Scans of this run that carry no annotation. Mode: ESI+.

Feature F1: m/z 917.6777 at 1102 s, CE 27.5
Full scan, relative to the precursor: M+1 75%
67.055 | 26; 81.071 | 44; 83.086 | 33; 90.092 | 89; 95.086 | 44
97.102 | 31; 109.102 | 33; 121.102 | 30; 135.117 | 26; 545.457 | 25
547.473 | 81; 567.440 | 36; 569.455 | 109; 573.489 | 88; 595.471 | 152
601.521 | 27; 623.502 | 33; 849.695 | 999

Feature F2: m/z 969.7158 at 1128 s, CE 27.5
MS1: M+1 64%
81.071 | 27; 90.092 | 80; 95.086 | 28; 597.488 | 46; 599.504 | 58
601.520 | 49; 619.470 | 96; 621.486 | 124; 623.502 | 80; 901.726 | 999

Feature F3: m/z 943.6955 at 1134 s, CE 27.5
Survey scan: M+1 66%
81.071 | 28; 90.092 | 98; 95.086 | 27; 109.102 | 22; 573.488 | 50
575.504 | 61; 593.454 | 24; 595.470 | 85; 597.487 | 127; 619.470 | 96
621.486 | 24; 875.711 | 999

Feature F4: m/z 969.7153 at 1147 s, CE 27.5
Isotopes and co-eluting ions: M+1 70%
81.071 | 21; 90.092 | 103; 95.086 | 25; 575.504 | 52; 597.487 | 108
619.470 | 104; 621.486 | 35; 623.502 | 26; 625.519 | 24; 645.487 | 21
647.502 | 66; 901.726 | 999

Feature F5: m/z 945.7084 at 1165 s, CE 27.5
73.066 | 20; 81.071 | 33; 83.086 | 23; 90.092 | 321; 91.095 | 21
95.086 | 23; 121.102 | 22; 140.069 | 23; 573.489 | 65; 575.505 | 72
595.471 | 108; 597.486 | 99; 601.521 | 47; 623.502 | 96; 877.727 | 999

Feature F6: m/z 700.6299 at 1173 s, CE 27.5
55.019 | 304; 57.071 | 28; 71.086 | 42; 73.029 | 236; 85.102 | 37
89.006 | 207; 95.086 | 21; 96.964 | 140; 107.017 | 71; 115.022 | 349
115.076 | 28; 131.053 | 22; 143.016 | 999; 161.027 | 90; 179.038 | 24
203.074 | 197

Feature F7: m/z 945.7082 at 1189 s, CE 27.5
81.071 | 28; 90.092 | 167; 95.086 | 29; 573.489 | 22; 575.504 | 66
595.470 | 41; 597.486 | 107; 599.504 | 76; 621.486 | 111; 877.727 | 999

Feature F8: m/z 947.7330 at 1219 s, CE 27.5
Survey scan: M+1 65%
83.086 | 20; 90.092 | 334; 90.977 | 24; 95.086 | 23; 96.965 | 24
265.253 | 21; 575.504 | 129; 597.486 | 206; 603.536 | 62; 625.518 | 90
879.742 | 999

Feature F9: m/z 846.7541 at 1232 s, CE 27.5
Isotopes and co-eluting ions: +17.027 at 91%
67.055 | 550; 69.071 | 429; 71.086 | 413; 81.071 | 910; 83.086 | 562
85.102 | 281; 95.086 | 999; 97.102 | 423; 109.102 | 621; 121.102 | 457
123.117 | 373; 135.117 | 405; 137.133 | 237; 237.222 | 214; 547.473 | 721
549.489 | 844; 573.489 | 649; 575.504 | 841

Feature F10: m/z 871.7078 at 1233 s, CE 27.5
67.055 | 863; 69.071 | 506; 79.055 | 334; 81.070 | 895; 83.086 | 555
85.102 | 336; 93.071 | 351; 95.086 | 999; 96.965 | 819; 97.102 | 527
109.102 | 663; 556.059 | 337; 573.492 | 416; 574.492 | 694; 576.509 | 438
700.152 | 311; 726.424 | 348; 744.376 | 363

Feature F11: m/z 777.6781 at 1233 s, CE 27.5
96.963 | 999; 117.859 | 329; 132.044 | 362; 170.807 | 350; 217.229 | 432
224.783 | 349; 233.877 | 364; 261.964 | 366; 467.506 | 390; 528.044 | 400
562.218 | 392; 650.451 | 384; 657.797 | 462

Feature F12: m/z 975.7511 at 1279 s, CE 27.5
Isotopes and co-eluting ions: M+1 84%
73.066 | 24; 81.071 | 23; 83.086 | 23; 90.056 | 21; 90.092 | 375
90.977 | 24; 91.095 | 23; 95.086 | 27; 100.860 | 21; 100.864 | 40
135.117 | 21; 265.253 | 25; 603.536 | 192; 625.517 | 287; 907.773 | 999

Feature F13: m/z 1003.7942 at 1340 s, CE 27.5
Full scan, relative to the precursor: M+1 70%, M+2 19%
90.091 | 81; 95.086 | 20; 103.978 | 58; 265.253 | 23; 603.536 | 71
625.518 | 115; 631.567 | 116; 653.549 | 168; 935.806 | 999

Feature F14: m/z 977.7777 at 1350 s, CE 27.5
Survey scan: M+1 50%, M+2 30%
83.086 | 20; 90.092 | 100; 90.977 | 22; 95.086 | 27; 101.084 | 23
101.088 | 40; 577.520 | 55; 599.502 | 75; 603.536 | 23; 605.551 | 78
625.517 | 35; 627.533 | 99; 631.567 | 52; 653.549 | 80; 909.790 | 999

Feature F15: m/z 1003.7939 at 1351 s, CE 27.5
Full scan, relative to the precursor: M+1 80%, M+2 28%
90.092 | 89; 95.086 | 25; 96.964 | 22; 103.975 | 22; 103.979 | 41
265.253 | 22; 603.536 | 73; 625.518 | 104; 631.567 | 100; 653.549 | 167
935.805 | 999

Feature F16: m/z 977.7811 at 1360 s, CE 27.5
90.092 | 162; 90.977 | 25; 95.086 | 27; 101.084 | 22; 101.088 | 41
265.253 | 22; 603.536 | 67; 605.551 | 124; 625.518 | 109; 627.533 | 172
909.790 | 999

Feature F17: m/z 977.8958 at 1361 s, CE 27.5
90.092 | 163; 90.977 | 26; 95.086 | 28; 101.084 | 22; 101.088 | 41
265.253 | 25; 603.536 | 65; 605.551 | 126; 625.517 | 109; 627.533 | 172
909.790 | 999

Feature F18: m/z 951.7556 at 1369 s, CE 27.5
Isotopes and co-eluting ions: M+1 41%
90.092 | 129; 90.977 | 32; 95.086 | 29; 577.520 | 77; 579.536 | 60
599.502 | 106; 601.518 | 70; 605.551 | 75; 627.533 | 100; 883.774 | 999

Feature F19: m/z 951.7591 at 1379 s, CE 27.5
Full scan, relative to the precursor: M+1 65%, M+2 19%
90.092 | 93; 90.977 | 32; 95.086 | 29; 97.102 | 21; 577.520 | 83
579.536 | 65; 599.502 | 105; 601.518 | 71; 605.551 | 75; 627.533 | 101
883.774 | 999

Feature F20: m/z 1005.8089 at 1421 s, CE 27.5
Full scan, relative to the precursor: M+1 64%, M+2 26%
90.091 | 110; 95.086 | 20; 603.536 | 52; 625.518 | 86; 627.533 | 28
633.583 | 94; 653.549 | 27; 655.565 | 129; 937.821 | 999

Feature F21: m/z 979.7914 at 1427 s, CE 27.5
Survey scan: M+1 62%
90.092 | 136; 90.977 | 26; 95.086 | 29; 577.520 | 23; 599.502 | 35
605.551 | 104; 607.567 | 57; 627.533 | 136; 629.549 | 61; 633.583 | 27
655.564 | 39; 911.805 | 999

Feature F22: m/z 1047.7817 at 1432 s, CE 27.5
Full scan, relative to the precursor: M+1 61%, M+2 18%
95.086 | 22; 599.502 | 25; 605.551 | 123; 607.567 | 55; 627.533 | 167
629.548 | 69; 655.562 | 22; 911.805 | 999

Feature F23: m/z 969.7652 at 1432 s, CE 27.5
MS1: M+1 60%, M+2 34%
67.055 | 21; 69.071 | 25; 71.086 | 25; 80.949 | 999; 81.071 | 32
83.086 | 38; 95.086 | 40; 97.102 | 41; 109.102 | 29; 605.551 | 61
607.568 | 24; 627.534 | 85; 629.549 | 35; 911.805 | 606

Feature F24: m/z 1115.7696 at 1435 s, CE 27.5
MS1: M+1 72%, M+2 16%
90.977 | 999; 158.964 | 851; 226.952 | 238; 911.806 | 62

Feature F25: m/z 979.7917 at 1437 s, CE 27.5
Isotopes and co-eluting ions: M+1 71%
71.086 | 21; 81.071 | 21; 90.092 | 150; 90.977 | 29; 95.086 | 34
97.102 | 20; 109.102 | 22; 605.551 | 128; 607.567 | 54; 627.533 | 181
629.549 | 61; 911.805 | 999

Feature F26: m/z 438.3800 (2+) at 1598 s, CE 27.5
66.287 | 94; 71.086 | 60; 80.949 | 360; 89.060 | 679; 90.977 | 268
96.965 | 58; 107.967 | 249; 133.086 | 999; 149.118 | 90; 151.097 | 102
158.964 | 178; 175.954 | 53; 177.112 | 219; 195.123 | 76; 216.923 | 356
226.952 | 91; 239.149 | 781; 243.942 | 62

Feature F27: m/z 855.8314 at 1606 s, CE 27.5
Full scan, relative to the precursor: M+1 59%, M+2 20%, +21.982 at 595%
71.086 | 24; 85.102 | 22; 98.985 | 999; 116.995 | 27; 159.042 | 308
577.520 | 36; 599.502 | 38

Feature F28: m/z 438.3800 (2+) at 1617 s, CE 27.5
71.086 | 69; 80.949 | 370; 89.060 | 784; 90.977 | 256; 96.963 | 134
96.966 | 82; 107.071 | 66; 107.967 | 199; 133.086 | 999; 149.117 | 120
151.097 | 93; 158.964 | 180; 177.113 | 150; 195.123 | 79; 216.923 | 266
226.952 | 84; 239.149 | 843; 243.943 | 47

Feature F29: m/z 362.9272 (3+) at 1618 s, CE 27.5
89.060 | 76; 90.977 | 999; 96.964 | 23; 133.086 | 39; 139.043 | 57
149.024 | 50; 158.964 | 932; 195.123 | 42; 209.081 | 24; 226.952 | 157
251.047 | 95; 251.168 | 24; 311.105 | 20

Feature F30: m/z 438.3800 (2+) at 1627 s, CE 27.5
65.533 | 255; 71.086 | 65; 80.949 | 285; 89.060 | 803; 90.977 | 223
96.965 | 103; 107.071 | 75; 107.967 | 139; 133.086 | 999; 149.118 | 160
151.097 | 116; 158.964 | 148; 177.113 | 172; 195.123 | 78; 216.923 | 250
226.952 | 60; 239.149 | 858; 243.942 | 52

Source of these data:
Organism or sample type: Homo sapiens
MS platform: Thermo Q Exactive Orbitrap
Sample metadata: clinical group: healthy; material: adipose tissue; extract: hexane phase (neutral lipids); extraction phase: HEX; chromatography: Reversed phase; Thermo Accucore C18 (150 x 2.1mm,2.6um); sample source: Gluteal WAT
Dataset: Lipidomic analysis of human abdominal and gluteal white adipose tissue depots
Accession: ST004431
